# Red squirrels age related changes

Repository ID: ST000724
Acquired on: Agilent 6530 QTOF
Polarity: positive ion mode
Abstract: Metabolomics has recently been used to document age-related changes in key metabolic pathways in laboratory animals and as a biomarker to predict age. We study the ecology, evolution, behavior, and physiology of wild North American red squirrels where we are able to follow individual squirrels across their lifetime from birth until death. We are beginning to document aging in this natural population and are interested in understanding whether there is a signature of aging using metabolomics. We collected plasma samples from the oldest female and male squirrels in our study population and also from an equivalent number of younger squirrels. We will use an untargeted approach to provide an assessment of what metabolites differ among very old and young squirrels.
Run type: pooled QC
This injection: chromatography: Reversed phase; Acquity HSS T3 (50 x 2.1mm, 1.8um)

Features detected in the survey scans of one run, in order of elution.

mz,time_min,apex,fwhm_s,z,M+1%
269.111,15.23,7.7e3,5,1,13
330.077,15.23,7.1e3,6,-,-
237.167,15.24,2.3e3,7,-,-
241.177,15.27,4.7e3,4,1,16
517.942,15.33,4.5e3,14,3,75
369.155,15.33,4.1e3,4,-,-
344.244,15.35,3.2e3,7,-,-
516.286,15.36,4.1e3,14,3,75
143.992,15.36,2.8e3,5,-,-
186.986,15.36,2.6e3,133,-,-
765.424,15.36,2.2e3,13,2,76
140.994,15.37,2.3e3,7,-,-
140.987,15.42,2.3e3,6,-,-
180.136,15.44,1.0e4,6,-,-
159.156,15.44,2.8e3,5,-,-
255.157,15.46,4.3e3,9,-,-
223.132,15.47,2.6e3,8,-,-
143.032,15.47,2.5e3,92,-,-
328.249,15.49,8.9e3,5,1,24
140.992,15.49,2.5e3,7,-,-
532.617,15.50,4.1e3,14,3,83
530.962,15.50,4.0e3,14,1,19
531.296,15.52,2.9e3,15,-,-
172.977,15.53,1.3e4,679,-,-
143.960,15.54,6.4e3,96,-,-
207.135,15.56,5.3e3,6,1,19
233.152,15.57,5.1e3,5,1,19
295.154,15.57,2.9e3,5,-,-
158.007,15.58,3.4e3,104,-,-
387.215,15.59,7.2e3,5,1,26
365.232,15.59,3.3e3,5,-,-
347.222,15.61,8.8e3,5,1,24
194.119,15.61,5.4e3,7,-,-
537.267,15.61,2.3e3,11,-,-
194.118,15.62,6.5e3,6,-,-
369.206,15.62,4.7e3,6,1,26
515.286,15.62,4.7e3,5,-,-
547.293,15.65,3.4e3,14,3,88
140.993,15.65,2.3e3,13,-,-
545.637,15.67,3.7e3,12,3,81
143.962,15.67,6.9e3,15,-,-
186.987,15.72,2.5e3,8,-,-
251.127,15.72,4.3e3,6,-,-
201.093,15.72,2.5e3,5,-,-
513.270,15.72,2.5e3,5,-,-
337.238,15.73,4.4e3,11,1,26
149.004,15.76,3.1e3,140,-,-
347.221,15.76,2.6e3,7,-,-
387.215,15.78,1.2e4,6,1,21
365.233,15.79,3.5e3,4,1,27
315.137,15.81,4.0e3,5,-,-
562.301,15.81,2.8e3,10,3,51
535.252,15.82,3.4e3,13,-,-
560.312,15.82,3.1e3,13,3,78
143.989,15.89,2.9e3,4,-,-
142.966,15.90,5.8e3,75,-,-
129.983,15.90,2.4e3,32,-,-
211.131,15.91,2.6e3,5,-,-
277.142,15.92,1.0e4,5,1,18
335.222,15.92,2.4e3,6,-,-
255.160,15.93,7.3e3,5,1,16
537.269,15.94,2.8e3,12,1,37
272.187,15.94,2.6e3,3,-,-
576.644,15.95,2.5e3,20,3,79
574.991,15.95,2.5e3,15,3,91
387.215,15.97,3.2e3,6,-,-
168.983,16.00,3.1e3,209,-,-
226.180,16.01,1.4e4,5,1,18
479.266,16.01,4.1e3,6,1,39
303.232,16.02,3.2e3,6,1,19
519.259,16.02,2.7e3,5,1,30
271.087,16.05,7.6e3,6,-,-
223.133,16.07,8.2e3,9,-,-
209.116,16.07,6.3e3,4,-,-
245.116,16.07,5.3e3,5,-,-
133.558,16.07,4.4e3,6,-,-
168.988,16.07,3.0e3,5,-,-
282.078,16.07,2.8e3,4,-,-
272.079,16.07,2.8e3,5,-,-
277.143,16.11,7.0e3,5,1,15
255.163,16.11,4.5e3,4,-,-
295.189,16.11,4.2e3,7,1,19
207.136,16.14,3.2e3,6,1,22
237.148,16.15,9.3e3,7,-,-
197.153,16.16,2.5e3,7,-,-
185.152,16.17,2.3e3,7,-,-
281.173,16.19,9.2e3,5,-,-
535.251,16.20,8.3e3,5,1,36
319.234,16.20,4.0e3,3,-,-
301.218,16.20,3.3e3,5,1,28
477.248,16.20,2.6e3,7,-,-
274.184,16.21,3.3e3,5,-,-
513.271,16.21,2.5e3,5,-,-
521.273,16.22,4.1e3,6,1,36
269.226,16.22,3.0e3,4,-,-
463.270,16.22,5.4e3,6,1,28
235.167,16.23,2.6e3,5,-,-
143.961,16.24,6.7e3,25,-,-
140.994,16.25,2.4e3,8,-,-
348.275,16.28,5.5e3,5,1,31
143.033,16.34,2.3e3,23,-,-
183.078,16.35,2.7e3,6,-,-
515.296,16.37,4.7e3,5,1,30
421.275,16.37,4.2e3,5,1,34
777.695,16.40,5.6e3,5,1,21
573.232,16.40,2.8e3,5,1,31
551.250,16.40,2.6e3,5,1,37
140.993,16.40,2.6e3,8,-,-
384.275,16.45,9.4e3,5,1,25
301.216,16.46,2.4e3,6,1,34
479.229,16.52,1.4e4,5,1,30
457.244,16.52,6.8e3,5,1,26
96.962,16.52,3.7e3,463,-,-
248.099,16.52,4.3e3,6,2,25
376.270,16.56,3.0e3,6,-,-
299.165,16.57,4.8e3,5,1,21
139.965,16.57,3.6e3,327,-,-
277.180,16.57,7.0e3,5,1,20
330.264,16.57,4.0e3,9,1,20
140.962,16.57,2.4e3,4,-,-
193.120,16.58,3.9e3,6,-,-
171.138,16.59,3.0e3,6,-,-
293.176,16.61,2.5e3,7,-,-
404.208,16.64,9.3e3,5,1,26
143.961,16.65,7.5e3,30,-,-
290.213,16.65,3.3e3,5,-,-
290.211,16.66,3.3e3,4,-,-
129.983,16.67,2.7e3,71,-,-
223.167,16.68,4.5e3,3,-,-
535.253,16.69,3.0e3,4,1,29
301.203,16.71,5.1e3,4,-,-
265.178,16.71,2.3e3,6,-,-
237.173,16.72,4.5e3,3,-,-
195.137,16.72,5.6e3,6,1,18
227.165,16.73,4.7e3,5,-,-
253.143,16.73,4.3e3,5,1,15
213.150,16.73,3.4e3,6,-,-
235.134,16.73,3.1e3,5,1,15
263.128,16.76,1.0e4,6,1,13
271.089,16.76,2.6e3,6,-,-
401.248,16.77,7.1e3,5,1,24
277.143,16.77,2.6e3,4,-,-
194.118,16.78,8.3e3,7,-,-
303.159,16.79,2.6e3,4,1,20
201.185,16.80,2.4e3,8,-,-
143.032,16.82,2.2e3,18,-,-
295.191,16.82,3.5e3,6,-,-
158.008,16.82,3.1e3,75,-,-
142.966,16.85,5.6e3,158,-,-
140.993,16.86,2.5e3,13,-,-
279.158,16.87,1.0e4,5,1,16
257.172,16.88,3.7e3,3,-,-
271.133,16.88,3.1e3,6,-,-
239.164,16.88,2.8e3,7,-,-
235.134,16.89,5.9e3,6,-,-
257.115,16.90,5.0e3,5,-,-
477.250,16.91,2.4e3,4,1,33
123.004,16.93,2.9e3,98,-,-
353.230,16.95,5.6e3,7,1,25
223.166,16.95,5.1e3,5,-,-
140.994,16.97,2.8e3,8,-,-
140.990,16.98,2.7e3,5,-,-
221.152,16.98,2.4e3,6,-,-
429.145,17.01,2.8e3,6,-,-
169.158,17.02,9.7e3,5,1,13
362.218,17.02,7.7e3,5,1,24
192.073,17.02,5.4e3,6,2,24
327.183,17.02,5.0e3,6,1,22
398.103,17.02,2.5e3,5,-,-
455.226,17.02,3.6e3,5,-,-
399.111,17.02,2.9e3,5,-,-
313.181,17.05,2.9e3,6,1,23
126.977,17.07,9.6e3,543,-,-
324.244,17.07,4.4e3,5,-,-
479.263,17.07,2.5e3,26,-,-
237.149,17.07,2.3e3,5,-,-
162.624,17.08,3.3e3,4,2,35
359.220,17.08,2.4e3,6,-,-
337.237,17.08,2.4e3,5,1,27
162.578,17.09,6.9e3,5,-,-
142.064,17.09,6.1e3,7,1,19
329.128,17.10,1.1e4,5,-,-
327.196,17.10,3.6e3,4,-,-
287.222,17.12,7.7e3,5,-,-
289.141,17.12,5.4e3,5,1,19
235.134,17.12,4.5e3,6,-,-
223.167,17.17,4.4e3,4,-,-
233.152,17.17,2.8e3,4,-,-
274.275,17.18,1.3e4,5,1,20
182.985,17.18,1.1e4,636,-,-
353.231,17.22,4.5e3,8,1,22
259.095,17.22,3.8e3,4,1,15
249.186,17.24,1.0e4,5,1,22
239.161,17.24,4.5e3,5,-,-
341.166,17.24,3.6e3,5,1,18
199.169,17.24,2.9e3,4,-,-
267.194,17.25,1.3e4,4,1,20
285.208,17.25,8.7e3,4,1,19
303.217,17.25,2.9e3,6,1,24
140.962,17.25,2.3e3,13,-,-
